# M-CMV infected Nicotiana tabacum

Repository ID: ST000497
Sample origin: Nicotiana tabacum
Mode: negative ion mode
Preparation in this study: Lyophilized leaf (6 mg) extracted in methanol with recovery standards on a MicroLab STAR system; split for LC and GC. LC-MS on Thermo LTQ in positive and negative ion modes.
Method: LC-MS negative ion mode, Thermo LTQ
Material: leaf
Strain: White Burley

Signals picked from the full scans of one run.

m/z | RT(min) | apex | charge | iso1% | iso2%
625.4 | 6.19 | 1.6e3 | - | - | -
925.0 | 6.19 | 1.5e3 | - | - | -
944.4 | 6.19 | 1.5e3 | - | - | -
687.9 | 6.19 | 1.2e3 | - | - | -
230.1 | 6.19 | 8.1e2 | - | - | -
735.7 | 6.19 | 7.4e2 | - | - | -
824.2 | 6.19 | 4.5e3 | - | - | -
789.0 | 6.19 | 4.4e3 | - | - | -
507.6 | 6.19 | 3.7e3 | - | - | -
809.7 | 6.19 | 3.6e3 | - | - | -
787.7 | 6.19 | 2.8e3 | - | - | -
663.9 | 6.19 | 2.8e3 | - | - | -
752.8 | 6.19 | 2.0e3 | - | - | -
826.6 | 6.19 | 1.9e3 | - | - | -
683.4 | 6.19 | 8.4e2 | - | - | -
637.5 | 6.20 | 4.8e3 | - | - | -
610.8 | 6.20 | 1.9e3 | - | - | -
783.2 | 6.20 | 1.4e3 | - | - | -
657.5 | 6.20 | 1.0e3 | - | - | -
914.4 | 6.20 | 8.8e2 | - | - | -
727.8 | 6.20 | 8.0e2 | - | - | -
381.5 | 6.21 | 5.2e3 | 1 | 33 | -
859.7 | 6.21 | 3.8e3 | - | - | -
957.1 | 6.21 | 3.2e3 | - | - | -
641.7 | 6.21 | 2.3e3 | - | - | -
337.5 | 6.21 | 2.3e3 | - | - | -
688.9 | 6.21 | 1.9e3 | - | - | -
891.4 | 6.21 | 1.7e3 | - | - | -
702.9 | 6.21 | 1.4e3 | - | - | -
935.6 | 6.21 | 1.3e3 | - | - | -
192.2 | 6.21 | 1.2e3 | - | - | -
934.2 | 6.21 | 1.1e3 | - | - | -
313.3 | 6.21 | 1.1e3 | - | - | -
217.1 | 6.21 | 9.7e2 | - | - | -
371.1 | 6.21 | 5.5e3 | - | - | -
847.6 | 6.21 | 4.8e3 | 1 | 52 | -
804.8 | 6.21 | 3.6e3 | - | - | -
674.9 | 6.21 | 3.4e3 | - | - | -
390.6 | 6.21 | 3.2e3 | - | - | -
535.0 | 6.21 | 3.1e3 | - | - | -
853.6 | 6.21 | 2.5e3 | 1 | 74 | -
399.0 | 6.21 | 2.4e3 | - | - | -
326.9 | 6.21 | 1.7e3 | - | - | -
871.5 | 6.21 | 1.6e3 | - | - | -
291.6 | 6.21 | 1.1e3 | - | - | -
971.6 | 6.21 | 9.1e2 | - | - | -
506.9 | 6.22 | 5.3e3 | - | - | -
397.4 | 6.22 | 2.8e3 | - | - | -
921.9 | 6.22 | 2.8e3 | 1 | 63 | -
382.8 | 6.22 | 2.7e3 | - | - | -
671.0 | 6.22 | 2.6e3 | - | - | -
188.1 | 6.22 | 2.5e3 | - | - | -
389.4 | 6.22 | 2.3e3 | - | - | -
896.7 | 6.22 | 1.8e3 | - | - | -
465.1 | 6.22 | 1.5e3 | - | - | -
978.3 | 6.22 | 1.3e3 | - | - | -
235.1 | 6.22 | 1.3e3 | - | - | -
439.6 | 6.22 | 1.2e3 | - | - | -
222.2 | 6.22 | 1.2e3 | - | - | -
599.3 | 6.22 | 1.2e3 | - | - | -
627.7 | 6.22 | 1.1e3 | - | - | -
285.3 | 6.22 | 1.1e3 | - | - | -
298.4 | 6.22 | 9.1e2 | - | - | -
893.8 | 6.22 | 9.1e2 | - | - | -
640.3 | 6.22 | 7.9e2 | - | - | -
912.8 | 6.23 | 3.5e3 | - | - | -
537.6 | 6.23 | 3.0e3 | 1 | 38 | -
387.2 | 6.23 | 2.9e3 | - | - | -
794.7 | 6.23 | 2.2e3 | - | - | -
668.6 | 6.23 | 1.7e3 | - | - | -
421.5 | 6.23 | 1.5e3 | - | - | -
195.1 | 6.23 | 1.4e3 | - | - | -
594.8 | 6.23 | 1.3e3 | - | - | -
687.5 | 6.23 | 1.2e3 | - | - | -
323.5 | 6.23 | 1.1e3 | - | - | -
305.4 | 6.23 | 1.1e3 | - | - | -
946.5 | 6.23 | 8.7e2 | - | - | -
521.8 | 6.23 | 8.1e2 | - | - | -
461.5 | 6.24 | 4.2e3 | - | - | -
667.7 | 6.24 | 2.3e3 | - | - | -
880.7 | 6.24 | 2.2e3 | - | - | -
391.9 | 6.24 | 1.8e3 | - | - | -
916.5 | 6.24 | 1.7e3 | - | - | -
419.5 | 6.24 | 1.7e3 | - | - | -
577.4 | 6.24 | 1.4e3 | - | - | -
424.7 | 6.24 | 9.3e2 | - | - | -
904.4 | 6.24 | 8.1e2 | - | - | -
416.3 | 6.24 | 8.0e2 | - | - | -
883.9 | 6.24 | 7.5e2 | - | - | -
327.4 | 6.24 | 3.4e3 | - | - | -
937.0 | 6.24 | 3.2e3 | - | - | -
859.3 | 6.24 | 2.4e3 | - | - | -
637.7 | 6.24 | 2.1e3 | - | - | -
209.1 | 6.24 | 1.7e3 | - | - | -
689.5 | 6.24 | 1.5e3 | - | - | -
780.8 | 6.24 | 1.1e3 | - | - | -
176.1 | 6.24 | 7.9e2 | - | - | -
738.9 | 6.24 | 7.3e2 | - | - | -
316.6 | 6.24 | 6.7e2 | - | - | -
898.5 | 6.25 | 5.6e3 | - | - | -
